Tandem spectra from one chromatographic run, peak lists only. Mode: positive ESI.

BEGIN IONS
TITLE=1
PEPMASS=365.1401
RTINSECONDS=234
365.141 100
251.128 80
363.181 73
349.202 69
215.025 67
197.015 51
363.219 38
347.187 32
179.003 25
105.035 20
285.068 19
350.207 16
291.160 16
191.065 15
307.156 14
293.139 14
321.019 14
233.080 14
END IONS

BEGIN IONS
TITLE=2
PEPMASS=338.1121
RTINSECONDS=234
215.026 100
336.190 78
197.013 48
179.003 36
335.185 26
338.111 24
285.068 23
107.051 21
267.057 19
225.044 15
321.223 14
160.993 13
311.081 12
105.035 10
216.028 10
211.146 9
314.133 8
149.061 7
END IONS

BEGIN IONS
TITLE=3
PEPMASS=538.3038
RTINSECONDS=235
538.305 100
535.296 12
535.797 6
133.088 5
89.061 4
144.079 4
536.299 4
177.114 3
166.092 2
277.105 2
337.108 1
188.106 1
477.255 1
221.141 1
267.160 1
325.132 1
536.795 1
218.100 1
END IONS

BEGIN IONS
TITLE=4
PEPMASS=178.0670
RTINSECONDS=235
107.051 100
105.036 24
91.055 15
163.008 13
174.989 13
79.056 11
156.974 10
132.084 10
95.050 10
108.054 10
133.064 9
121.088 8
127.006 8
151.009 6
77.040 6
141.022 6
133.020 6
106.051 5
END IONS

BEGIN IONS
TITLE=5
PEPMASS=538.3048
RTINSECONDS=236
538.305 100
535.296 13
133.088 7
535.797 6
89.061 5
536.301 4
277.101 4
177.113 4
144.078 3
337.110 3
166.092 3
259.089 2
233.078 1
301.097 1
283.088 1
251.083 1
325.130 1
221.140 1
END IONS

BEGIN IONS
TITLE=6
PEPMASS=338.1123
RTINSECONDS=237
215.024 100
336.191 85
338.113 84
323.079 82
277.101 71
105.035 51
197.014 48
179.004 48
259.089 47
305.066 44
107.050 42
285.064 39
241.080 33
335.186 32
267.058 31
191.063 23
275.061 22
95.087 21
END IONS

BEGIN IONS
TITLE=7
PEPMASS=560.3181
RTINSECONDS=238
560.318 100
557.310 10
337.109 8
133.088 7
557.811 6
89.061 5
144.079 4
177.114 4
558.314 3
166.092 2
277.100 2
221.142 1
259.090 1
351.185 1
335.190 1
349.172 1
188.107 1
305.141 1
END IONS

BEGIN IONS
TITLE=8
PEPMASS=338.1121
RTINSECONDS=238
336.191 100
338.111 90
323.076 80
259.088 69
247.089 69
277.100 65
215.026 64
265.100 56
229.080 45
243.089 39
261.108 38
299.087 33
305.069 33
105.034 33
335.192 33
197.014 32
105.072 28
320.192 28
END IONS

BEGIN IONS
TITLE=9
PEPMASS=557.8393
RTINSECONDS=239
133.088 100
89.060 64
277.100 57
177.114 46
259.090 31
144.080 27
166.092 23
337.111 21
555.199 17
233.080 15
555.337 15
102.069 15
555.290 15
221.140 14
556.314 14
349.165 14
349.203 11
241.079 11
END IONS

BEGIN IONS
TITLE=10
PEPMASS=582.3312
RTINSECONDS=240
582.332 100
579.323 8
133.087 6
579.825 5
144.079 4
177.114 4
89.061 4
267.160 3
580.326 3
166.092 3
337.109 2
188.105 2
221.141 2
277.098 1
261.104 1
365.142 1
338.112 1
268.161 1
END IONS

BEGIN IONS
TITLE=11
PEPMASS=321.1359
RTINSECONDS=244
321.135 100
305.175 24
319.157 14
319.203 8
105.035 8
233.080 7
249.147 7
95.088 6
215.023 5
306.208 5
319.114 5
197.015 5
109.063 5
123.042 5
259.096 5
207.154 4
306.184 4
291.165 4
END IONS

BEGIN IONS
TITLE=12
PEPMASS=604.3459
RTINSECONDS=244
604.345 100
133.087 22
89.061 11
337.111 10
177.114 8
365.140 7
601.332 7
144.079 7
289.144 5
601.840 5
602.336 5
291.160 4
166.094 4
124.083 3
601.282 3
267.159 3
155.101 3
351.222 3
END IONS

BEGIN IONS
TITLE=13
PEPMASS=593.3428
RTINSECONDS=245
344.177 100
343.170 64
593.343 38
468.256 23
345.181 22
469.263 21
470.267 7
591.326 5
346.184 2
467.248 2
466.240 2
271.148 1
325.159 1
285.164 1
END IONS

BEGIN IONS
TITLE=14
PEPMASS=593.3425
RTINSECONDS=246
470.272 100
344.177 84
345.185 62
343.170 61
593.342 27
471.275 24
468.255 17
469.262 16
346.188 11
591.327 6
472.278 3
126.093 3
166.088 3
467.248 2
180.104 2
466.242 2
285.163 2
303.174 1
END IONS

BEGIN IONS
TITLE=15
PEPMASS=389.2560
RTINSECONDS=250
389.256 100
387.278 3
387.241 3
373.205 2
251.129 1
177.138 1
233.078 1
235.098 1
387.203 1
227.134 1
125.097 1
247.085 1
189.114 1
105.035 1
111.045 1
167.071 1
223.150 1
374.212 1
END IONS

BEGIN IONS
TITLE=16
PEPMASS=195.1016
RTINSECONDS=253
96.069 100
109.079 73
135.044 64
107.050 42
105.045 27
91.055 24
95.052 21
83.062 20
96.047 20
107.088 17
81.072 16
67.057 16
109.104 15
153.024 14
END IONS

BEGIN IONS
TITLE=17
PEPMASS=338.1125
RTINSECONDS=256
336.190 100
335.187 35
338.115 9
289.100 8
215.025 7
271.086 6
197.013 6
138.094 4
107.088 4
294.921 4
105.073 4
133.101 3
159.118 3
285.065 3
179.001 3
321.255 3
151.124 3
164.072 3
END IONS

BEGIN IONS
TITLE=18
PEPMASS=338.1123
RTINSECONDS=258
336.190 100
335.187 41
338.111 7
290.215 6
215.024 5
197.015 4
151.124 4
294.920 3
291.219 3
271.089 3
336.247 3
149.060 2
289.095 2
321.260 2
285.071 2
147.119 2
105.036 2
320.221 2
END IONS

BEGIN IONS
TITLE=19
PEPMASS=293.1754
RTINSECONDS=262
277.231 100
293.176 85
215.025 60
197.016 33
179.003 29
221.072 26
273.103 24
203.061 21
274.218 21
107.088 18
217.077 18
125.060 18
255.092 17
160.992 16
278.233 16
291.159 16
275.222 15
249.235 11
END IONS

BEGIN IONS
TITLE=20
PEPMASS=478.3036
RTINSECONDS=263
380.335 100
478.306 42
381.339 35
398.347 33
261.112 12
399.350 11
475.328 7
251.164 6
382.339 5
267.159 5
476.331 5
163.078 4
475.269 4
476.270 4
233.082 3
291.118 3
277.099 3
265.141 3
END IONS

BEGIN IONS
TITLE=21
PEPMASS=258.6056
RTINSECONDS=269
105.035 100
215.025 81
197.014 63
179.003 42
163.077 32
160.993 20
106.038 8
216.028 7
211.030 6
198.018 6
95.050 5
233.035 5
164.080 5
229.040 5
133.018 5
77.040 4
131.003 4
180.007 3
END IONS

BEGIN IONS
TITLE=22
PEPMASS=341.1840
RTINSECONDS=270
105.035 100
215.024 59
163.076 50
149.013 39
197.013 34
131.003 28
293.225 26
247.087 24
243.062 23
167.026 19
275.213 18
287.120 18
179.003 15
213.119 15
269.107 14
168.994 14
313.100 13
295.091 13
END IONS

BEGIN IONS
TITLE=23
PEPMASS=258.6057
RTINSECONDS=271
105.035 100
215.025 96
197.014 73
179.003 48
163.077 30
160.993 22
216.029 9
106.038 8
211.030 8
95.050 6
198.018 6
77.040 5
133.018 5
233.035 5
229.041 5
180.007 4
164.081 4
191.060 4
END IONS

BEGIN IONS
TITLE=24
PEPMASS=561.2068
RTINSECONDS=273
323.083 100
341.094 65
313.099 41
295.088 34
215.024 29
197.014 20
324.087 16
179.003 12
342.098 9
314.103 6
296.092 6
261.112 6
160.993 5
255.056 5
277.077 5
321.170 3
237.046 3
325.087 3
END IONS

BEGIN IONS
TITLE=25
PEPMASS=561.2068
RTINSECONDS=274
323.083 100
341.094 73
313.099 47
295.088 40
215.025 30
197.014 19
324.087 16
342.097 12
179.003 11
277.078 7
296.091 7
314.102 6
160.993 6
255.057 5
261.111 4
515.201 4
237.045 3
399.115 3
END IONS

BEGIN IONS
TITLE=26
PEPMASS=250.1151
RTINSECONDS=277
105.035 100
199.046 83
239.077 39
181.037 36
215.024 31
163.027 21
237.064 20
201.042 18
221.069 17
200.048 16
197.013 15
95.050 12
245.071 11
179.002 11
106.039 10
231.059 9
117.040 9
203.057 9
END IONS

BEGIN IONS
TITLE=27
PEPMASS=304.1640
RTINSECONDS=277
215.024 100
287.119 72
197.014 67
269.109 65
179.004 43
105.035 31
231.092 29
247.087 23
160.992 23
251.098 20
191.060 17
229.077 16
295.088 15
213.082 12
209.071 11
243.092 10
217.076 10
270.111 10
END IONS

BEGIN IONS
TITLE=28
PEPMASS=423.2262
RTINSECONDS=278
258.104 100
295.089 44
215.025 42
399.116 39
417.127 33
197.014 31
287.119 30
313.099 29
269.109 28
105.035 28
197.085 19
179.003 19
387.210 16
421.259 14
369.199 14
191.061 13
163.077 13
400.120 12
END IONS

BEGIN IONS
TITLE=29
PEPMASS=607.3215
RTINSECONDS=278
387.209 100
369.199 42
388.213 23
351.188 10
287.119 10
370.202 9
269.108 7
607.322 7
389.212 3
261.111 3
247.087 3
352.191 2
367.210 2
333.177 2
366.143 2
365.141 1
605.386 1
251.098 1
END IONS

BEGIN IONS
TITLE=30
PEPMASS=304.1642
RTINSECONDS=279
215.025 100
287.119 82
197.013 79
269.108 74
179.002 46
105.035 45
231.092 33
247.087 26
160.992 20
213.081 19
251.097 19
191.059 17
271.125 14
229.075 13
209.070 13
295.086 12
243.091 11
217.076 11
END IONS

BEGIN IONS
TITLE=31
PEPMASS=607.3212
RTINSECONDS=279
387.209 100
369.198 45
388.212 21
351.188 11
370.202 10
287.118 10
269.109 8
607.320 7
366.143 6
261.111 5
367.209 4
365.139 4
247.087 3
389.211 3
353.233 3
333.176 2
262.115 2
605.384 2
END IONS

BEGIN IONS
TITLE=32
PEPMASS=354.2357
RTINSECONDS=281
354.236 100
352.220 38
307.242 23
289.230 21
247.081 13
287.118 12
335.272 12
351.187 11
215.024 11
259.122 10
119.088 10
229.073 10
273.099 9
335.210 9
269.107 8
233.081 8
235.093 8
105.033 7
END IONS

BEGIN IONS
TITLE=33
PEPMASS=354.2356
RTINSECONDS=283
307.242 100
289.230 61
354.233 46
352.219 39
283.122 25
197.013 25
215.021 24
308.245 19
133.104 16
247.085 15
152.130 14
351.184 14
235.133 14
151.118 13
290.234 13
307.191 11
261.235 11
352.181 11
END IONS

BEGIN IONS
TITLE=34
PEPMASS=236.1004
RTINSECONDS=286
105.034 100
227.060 56
189.043 29
171.034 20
209.050 19
163.076 15
215.024 15
153.023 14
201.043 12
197.013 12
207.053 11
183.032 9
149.014 8
179.003 7
155.039 6
83.086 6
199.064 6
77.041 5
END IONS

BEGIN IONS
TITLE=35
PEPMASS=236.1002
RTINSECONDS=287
105.034 100
227.060 68
189.045 49
171.035 34
153.023 20
201.044 19
163.076 15
209.049 15
215.024 13
197.013 12
207.055 12
183.037 11
149.013 11
179.003 9
95.049 8
106.038 8
219.054 7
193.036 7
END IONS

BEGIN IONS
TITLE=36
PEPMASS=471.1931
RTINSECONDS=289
471.194 100
263.082 83
301.097 76
261.111 72
245.071 70
319.108 29
227.060 27
233.079 23
262.115 13
259.093 13
246.075 10
264.087 10
302.100 9
283.087 9
245.140 7
227.129 5
320.114 5
281.092 5
END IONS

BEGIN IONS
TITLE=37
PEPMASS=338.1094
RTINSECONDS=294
318.244 100
338.112 93
336.253 90
215.023 61
336.187 47
319.244 40
197.013 38
289.133 34
105.035 32
336.217 31
179.002 30
273.139 28
335.184 27
259.087 26
229.080 23
245.071 23
150.129 21
290.250 20
END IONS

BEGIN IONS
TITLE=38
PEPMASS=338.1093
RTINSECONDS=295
338.109 100
336.254 97
215.023 87
336.188 83
197.015 49
318.243 49
285.104 43
95.086 40
247.089 40
335.182 38
217.075 34
227.060 32
267.088 30
336.224 29
263.082 29
215.061 28
179.004 27
150.129 25
END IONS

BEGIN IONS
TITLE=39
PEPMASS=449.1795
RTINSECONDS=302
449.180 100
333.095 25
447.283 9
447.237 8
334.100 5
133.065 4
245.139 3
233.077 3
259.154 3
139.111 3
261.107 2
351.212 2
193.121 2
271.207 2
241.145 2
227.128 2
309.257 2
125.097 2
END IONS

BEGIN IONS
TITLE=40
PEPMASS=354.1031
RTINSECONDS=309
354.105 100
352.218 98
240.232 75
351.213 66
215.024 46
105.034 43
107.086 42
121.029 31
247.087 30
245.070 29
285.065 29
147.115 27
197.016 26
133.102 26
335.191 25
167.106 23
81.069 21
149.059 21
END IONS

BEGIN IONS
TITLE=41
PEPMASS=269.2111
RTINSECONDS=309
267.157 100
237.102 30
249.147 20
219.091 13
201.078 10
215.023 10
105.034 8
81.069 8
197.012 7
179.000 7
135.113 6
105.070 6
133.100 5
79.056 5
107.085 5
191.051 5
147.118 5
149.132 5
END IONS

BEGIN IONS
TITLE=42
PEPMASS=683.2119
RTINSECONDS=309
353.099 100
240.233 45
354.102 25
337.106 22
365.139 19
338.107 10
365.281 9
366.141 9
351.213 9
343.299 9
353.228 9
387.205 7
681.415 7
241.234 5
369.188 5
681.311 5
367.207 4
680.420 4
END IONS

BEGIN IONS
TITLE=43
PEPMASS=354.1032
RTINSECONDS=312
354.102 100
351.213 65
352.216 61
105.033 45
215.024 43
197.012 36
217.078 34
161.133 34
145.101 33
179.003 28
335.190 27
245.070 27
147.115 25
263.078 25
285.065 23
95.086 22
107.086 22
149.058 22
END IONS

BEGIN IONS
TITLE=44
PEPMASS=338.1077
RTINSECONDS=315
336.185 100
319.274 64
336.226 44
338.105 40
335.184 31
215.023 28
335.217 20
197.010 18
320.278 17
81.068 14
105.035 13
245.068 11
119.086 11
109.100 11
318.211 10
145.100 10
179.002 10
164.106 10
END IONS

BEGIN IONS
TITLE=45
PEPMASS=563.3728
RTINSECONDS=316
563.375 100
561.340 10
261.107 2
323.185 2
447.270 2
353.097 1
227.128 1
560.329 1
337.104 1
505.320 1
351.179 1
251.122 1
262.114 1
445.252 1
363.216 1
277.175 1
233.076 1
503.297 1
END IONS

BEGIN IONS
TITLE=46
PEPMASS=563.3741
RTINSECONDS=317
563.374 100
561.340 15
261.110 3
323.183 3
447.271 2
560.328 2
337.107 1
505.313 1
251.123 1
227.128 1
262.114 1
351.212 1
385.309 1
335.184 1
338.108 1
163.076 1
324.188 1
363.216 1
END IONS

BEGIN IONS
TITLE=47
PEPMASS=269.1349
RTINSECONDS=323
267.156 100
269.138 41
219.053 31
249.146 27
201.044 21
237.059 20
209.118 17
167.059 13
215.021 13
128.983 12
149.049 12
162.990 11
110.975 11
165.008 9
203.059 9
197.012 9
146.997 9
126.970 8
END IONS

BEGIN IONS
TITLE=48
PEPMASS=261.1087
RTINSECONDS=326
261.109 100
105.070 12
119.085 9
81.069 8
93.069 8
207.052 7
245.067 6
215.021 6
123.081 6
171.033 5
191.059 5
105.035 5
163.110 5
109.063 5
175.032 5
185.053 5
95.050 5
233.072 5
END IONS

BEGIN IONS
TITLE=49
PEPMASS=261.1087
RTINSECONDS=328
261.108 100
163.111 15
81.071 14
91.055 13
95.085 12
105.069 9
105.034 8
197.013 8
149.095 8
185.051 8
171.031 8
93.070 8
121.100 8
133.100 7
164.056 6
121.064 6
137.061 6
259.082 6
END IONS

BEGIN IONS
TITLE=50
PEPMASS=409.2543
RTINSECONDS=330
409.254 100
407.238 13
385.190 12
367.179 9
269.137 7
353.198 7
371.208 5
351.175 5
369.185 4
335.184 4
95.086 4
349.167 3
247.082 3
281.222 3
231.054 3
147.116 3
357.277 3
137.098 3
END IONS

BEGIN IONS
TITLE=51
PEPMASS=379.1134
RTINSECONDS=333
379.113 100
377.227 19
358.279 8
377.188 8
147.116 7
135.117 6
95.086 6
109.100 5
148.119 5
159.114 5
161.129 5
145.099 4
105.035 4
357.274 4
133.100 4
149.060 4
121.101 4
149.130 4
END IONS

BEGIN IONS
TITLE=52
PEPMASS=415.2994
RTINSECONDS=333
415.301 100
413.284 13
357.277 5
119.085 3
371.206 3
353.202 2
147.115 2
149.133 2
335.190 2
385.191 2
161.133 1
149.060 1
121.100 1
175.148 1
135.115 1
389.219 1
215.181 1
109.101 1
END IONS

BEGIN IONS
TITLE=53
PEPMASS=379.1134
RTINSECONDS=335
379.113 100
377.227 18
147.117 5
107.084 4
377.313 4
133.100 4
161.130 4
81.070 3
145.101 3
149.061 3
159.116 3
227.056 3
259.083 3
229.073 3
358.286 3
245.066 3
109.101 3
121.100 3
END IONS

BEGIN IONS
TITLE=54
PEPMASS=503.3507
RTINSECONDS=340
503.352 100
501.334 21
261.108 7
317.169 4
262.112 3
399.147 2
233.074 2
500.186 2
417.161 2
267.155 2
435.172 2
345.201 1
381.139 1
125.094 1
133.100 1
265.143 1
400.154 1
487.339 1
END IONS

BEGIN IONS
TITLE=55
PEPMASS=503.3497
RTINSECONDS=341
503.351 100
501.335 23
261.107 7
317.170 3
417.157 3
262.109 3
399.149 2
500.184 2
267.154 2
318.174 1
233.076 1
435.174 1
245.068 1
263.077 1
381.142 1
500.338 1
500.298 1
107.085 1
END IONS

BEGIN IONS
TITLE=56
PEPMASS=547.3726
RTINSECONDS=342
547.375 100
545.354 25
337.103 18
233.076 5
338.108 4
261.106 2
335.217 2
544.334 1
307.185 1
249.144 1
307.148 1
125.092 1
193.118 1
335.184 1
189.112 1
431.269 1
429.254 1
153.092 1
END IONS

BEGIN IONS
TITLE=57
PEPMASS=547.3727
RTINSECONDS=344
547.370 100
545.355 30
337.102 18
233.075 4
338.105 4
261.107 4
544.330 2
119.085 2
335.216 1
431.277 1
438.198 1
429.254 1
133.085 1
135.077 1
193.119 1
125.095 1
234.076 1
207.098 1
END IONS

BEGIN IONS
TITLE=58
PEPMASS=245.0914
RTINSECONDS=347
107.084 100
135.079 86
123.038 64
98.973 51
119.085 39
132.043 35
110.974 32
146.995 25
128.984 25
140.984 19
105.068 19
91.053 19
133.062 18
133.099 16
116.983 16
181.068 15
143.001 15
134.996 14
END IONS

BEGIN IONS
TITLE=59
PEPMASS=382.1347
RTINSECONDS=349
213.035 100
355.176 34
379.237 27
195.003 27
379.328 26
119.084 22
335.146 21
379.284 21
176.991 20
369.195 19
215.022 19
380.247 18
247.082 17
259.091 17
379.204 15
229.070 14
179.067 12
190.957 12
END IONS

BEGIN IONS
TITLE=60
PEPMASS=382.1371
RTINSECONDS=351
213.034 100
335.142 29
380.243 21
369.188 21
355.179 20
293.209 19
259.163 18
105.033 17
135.117 16
247.083 16
379.326 15
259.090 14
353.199 13
379.249 12
379.282 12
379.207 12
229.075 11
107.085 11
END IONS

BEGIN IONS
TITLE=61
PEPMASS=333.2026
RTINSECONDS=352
149.058 100
333.200 80
105.033 40
331.183 23
247.082 23
229.071 20
150.061 18
95.085 13
295.227 12
121.101 11
231.086 10
203.058 10
133.100 9
243.088 9
107.084 9
211.060 9
287.114 9
273.099 8
END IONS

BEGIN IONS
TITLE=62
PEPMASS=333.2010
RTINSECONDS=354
149.058 100
333.199 55
331.184 49
105.033 43
247.083 24
229.072 19
150.061 11
93.069 9
217.072 8
287.113 8
109.098 7
273.100 7
95.084 7
81.070 6
119.085 6
133.099 6
285.099 6
165.125 6
END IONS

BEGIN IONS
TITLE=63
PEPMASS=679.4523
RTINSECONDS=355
679.453 100
365.132 17
415.277 13
337.100 13
677.435 10
367.204 7
365.224 5
366.135 4
335.215 4
365.192 4
416.282 3
357.275 3
363.115 3
338.105 2
433.287 2
369.193 2
676.415 1
371.207 1
END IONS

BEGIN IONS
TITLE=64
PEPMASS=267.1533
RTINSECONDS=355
267.154 100
215.021 56
197.009 49
249.145 36
178.998 25
160.989 15
107.084 11
265.138 11
109.098 10
121.100 9
245.069 9
95.085 9
81.070 9
105.033 7
241.103 6
98.986 6
255.088 6
204.107 6
END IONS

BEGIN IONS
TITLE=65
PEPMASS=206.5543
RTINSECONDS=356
105.032 100
197.009 98
178.999 54
160.988 28
77.037 12
117.000 10
95.049 8
198.013 8
106.037 7
199.041 4
184.001 4
END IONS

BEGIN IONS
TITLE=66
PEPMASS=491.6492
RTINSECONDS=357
334.092 100
149.057 66
105.032 44
475.100 35
371.075 15
335.095 14
476.103 10
215.019 10
389.085 10
285.060 9
197.009 8
267.050 8
150.061 7
178.999 5
345.059 4
106.035 3
372.079 3
160.989 3
END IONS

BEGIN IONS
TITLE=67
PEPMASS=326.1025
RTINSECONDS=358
149.057 100
105.032 86
199.042 15
225.057 8
150.061 8
106.035 7
207.046 5
181.033 5
303.066 4
95.048 4
200.044 3
77.038 3
251.075 2
201.042 2
182.033 2
163.021 2
226.057 2
227.053 1
END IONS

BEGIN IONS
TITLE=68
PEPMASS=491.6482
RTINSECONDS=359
334.091 100
149.057 64
105.032 42
475.099 34
371.074 14
335.094 14
476.103 10
215.019 10
389.084 9
285.060 8
197.009 8
267.050 7
150.061 7
178.999 5
345.059 4
106.035 4
372.078 3
160.988 3
END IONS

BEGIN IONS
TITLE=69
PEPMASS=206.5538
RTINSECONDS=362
197.009 100
105.033 93
178.998 59
160.989 24
95.047 18
77.039 9
180.001 7
116.999 7
198.012 7
106.035 6
199.043 5
165.991 4
184.002 3
56.966 3
168.990 3
147.979 3
78.042 2
201.004 2
END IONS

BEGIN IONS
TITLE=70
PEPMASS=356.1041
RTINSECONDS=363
149.057 100
105.032 68
215.019 27
197.009 18
311.075 14
178.999 11
285.060 11
267.050 8
150.060 5
160.989 5
163.025 5
106.036 3
95.047 2
216.022 2
181.037 2
77.038 2
312.079 2
145.016 2
END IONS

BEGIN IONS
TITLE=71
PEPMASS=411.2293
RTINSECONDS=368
411.228 100
247.081 6
149.057 5
261.097 5
215.020 5
409.253 5
263.076 4
371.204 4
211.089 4
105.029 3
211.060 3
233.072 3
133.065 3
355.215 3
178.996 2
229.069 2
245.051 2
387.073 2
END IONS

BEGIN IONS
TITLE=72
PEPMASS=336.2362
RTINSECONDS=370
247.081 100
105.032 96
215.020 72
261.098 66
149.058 62
229.072 58
243.086 56
109.099 42
197.009 42
95.084 38
325.202 36
217.071 31
231.089 29
319.190 28
133.099 25
211.060 23
97.101 22
178.998 22
END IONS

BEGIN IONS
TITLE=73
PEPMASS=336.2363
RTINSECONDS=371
247.081 100
261.096 80
105.032 73
215.018 58
229.070 51
243.087 48
197.009 36
149.058 34
178.999 25
217.069 24
319.192 23
109.100 23
231.086 22
195.098 20
285.060 19
107.084 18
199.061 16
267.049 16
END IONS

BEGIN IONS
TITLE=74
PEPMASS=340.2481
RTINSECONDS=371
338.102 100
340.248 98
105.032 66
215.018 66
338.234 60
121.027 41
197.011 35
163.072 32
247.083 23
178.997 21
337.199 19
267.053 17
337.229 15
245.065 13
285.059 13
107.082 13
337.101 12
149.055 12
END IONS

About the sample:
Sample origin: Homo sapiens
Instrument: impact
Method: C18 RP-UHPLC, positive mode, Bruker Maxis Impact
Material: Urine
Study: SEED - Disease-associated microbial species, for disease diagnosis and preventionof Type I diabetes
